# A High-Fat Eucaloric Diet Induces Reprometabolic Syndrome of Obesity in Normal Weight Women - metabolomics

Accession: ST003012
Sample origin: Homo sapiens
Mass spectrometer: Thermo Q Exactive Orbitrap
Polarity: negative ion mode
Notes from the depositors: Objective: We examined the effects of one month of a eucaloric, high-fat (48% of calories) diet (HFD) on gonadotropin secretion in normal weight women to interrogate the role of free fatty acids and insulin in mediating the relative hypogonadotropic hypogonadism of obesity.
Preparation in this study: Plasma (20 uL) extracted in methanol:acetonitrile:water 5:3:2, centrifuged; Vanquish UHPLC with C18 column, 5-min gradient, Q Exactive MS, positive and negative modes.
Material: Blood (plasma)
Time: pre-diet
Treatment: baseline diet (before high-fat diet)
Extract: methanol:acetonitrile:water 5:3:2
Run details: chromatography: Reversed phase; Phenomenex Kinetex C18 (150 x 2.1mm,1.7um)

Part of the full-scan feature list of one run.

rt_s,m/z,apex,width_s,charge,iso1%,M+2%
64,135.066,9.3e3,5,-,-,-
64,153.913,9.1e3,4,-,-,-
65,81.044,2.0e4,21,-,-,-
65,138.018,1.5e4,26,-,-,-
65,187.062,1.2e4,28,-,-,-
65,165.018,1.1e4,8,-,-,-
65,76.969,2.4e5,45,-,-,-
65,95.979,2.1e5,44,-,-,-
65,96.976,1.4e5,27,-,-,-
65,88.003,8.6e4,41,-,-,-
65,141.985,4.1e4,43,-,-,-
65,126.018,3.6e4,40,-,-,-
65,136.990,3.1e4,49,-,-,-
65,156.004,2.9e4,50,-,-,-
65,149.035,2.4e4,23,-,-,-
65,207.942,2.0e4,36,-,-,-
65,140.034,1.8e4,36,-,-,-
65,92.973,1.7e4,34,-,-,-
65,157.005,1.7e4,47,-,-,-
65,177.041,1.5e4,31,-,-,-
65,147.067,1.4e4,33,-,-,-
65,142.989,1.4e4,30,-,-,-
65,198.052,1.2e4,26,-,-,-
65,100.022,1.2e4,30,-,-,-
65,181.072,1.1e4,23,-,-,-
65,176.949,1.1e4,14,-,-,-
65,169.025,1.1e4,31,-,-,-
65,161.913,1.0e4,3,-,-,-
65,200.067,9.5e3,13,-,-,-
66,127.014,5.2e4,40,-,-,-
66,117.029,4.2e4,37,-,-,-
66,122.974,3.2e4,44,-,-,-
66,194.057,2.4e4,29,-,-,-
66,121.051,2.4e4,39,-,-,-
66,210.931,2.2e4,31,-,-,-
66,154.025,2.0e4,35,-,-,-
66,131.035,1.9e4,4,-,-,-
66,153.041,1.6e4,34,-,-,-
66,211.919,1.5e4,40,-,-,-
66,195.052,1.3e4,24,-,-,-
66,125.054,1.3e4,34,-,-,-
66,192.041,1.1e4,5,-,-,-
67,80.000,1.3e4,19,-,-,-
69,232.059,3.0e4,13,-,-,-
69,214.072,1.6e4,13,-,-,-
70,121.003,1.9e4,41,-,-,-
70,144.056,1.3e4,25,-,-,-
70,151.025,9.1e3,11,-,-,-
70,85.003,3.7e5,43,1,3,-
70,100.003,1.1e5,38,-,-,-
70,90.018,8.1e4,36,-,-,-
70,204.063,2.2e4,12,-,-,-
70,98.955,2.2e4,43,-,-,-
70,131.035,1.9e4,3,-,-,-
70,176.046,1.5e4,3,-,-,-
70,83.000,1.4e4,40,-,-,-
70,85.998,1.2e4,35,-,-,-
70,203.057,1.1e4,17,-,-,-
70,125.023,1.0e4,15,-,-,-
70,207.077,9.4e3,9,-,-,-
70,78.965,9.3e3,8,-,-,-
71,345.001,1.5e4,7,-,-,-
71,293.892,1.3e4,32,-,-,-
71,127.977,1.0e4,6,-,-,-
71,276.879,8.9e3,4,-,-,-
71,142.982,2.9e4,42,-,-,-
71,147.044,2.1e4,13,-,-,-
71,136.014,2.0e4,32,-,-,-
71,273.883,1.3e4,33,-,-,-
71,207.052,1.2e4,29,-,-,-
71,172.965,1.1e4,3,-,-,-
71,128.009,1.1e4,3,-,-,-
71,143.034,1.0e4,5,-,-,-
71,187.097,1.0e4,36,-,-,-
71,192.077,9.3e3,5,-,-,-
71,292.892,1.6e4,33,-,-,-
71,222.976,1.0e4,9,-,-,-
72,79.956,1.1e4,14,-,-,-
73,116.923,3.1e4,10,-,-,-
73,275.881,1.8e4,35,-,-,-
73,260.060,1.8e4,13,-,-,-
73,131.035,1.3e4,2,-,-,-
73,115.014,6.8e4,39,-,-,-
73,118.013,2.4e4,38,-,-,-
73,106.013,2.3e4,37,-,-,-
73,219.963,1.5e4,24,-,-,-
73,92.964,1.4e4,25,-,-,-
73,222.956,1.4e4,31,-,-,-
73,108.027,1.3e4,38,-,-,-
73,207.105,1.3e4,10,-,-,-
73,118.950,9.5e3,10,-,-,-
74,94.982,2.8e4,21,-,-,-
74,188.006,9.8e3,10,-,-,-
74,237.007,1.4e4,11,-,-,-
75,107.049,2.1e4,11,-,-,-
75,131.035,1.2e4,3,-,-,-
76,257.925,4.2e4,40,-,-,-
76,143.034,9.0e3,2,-,-,-
76,85.011,8.9e3,4,-,-,-
76,234.872,3.8e4,46,-,-,-
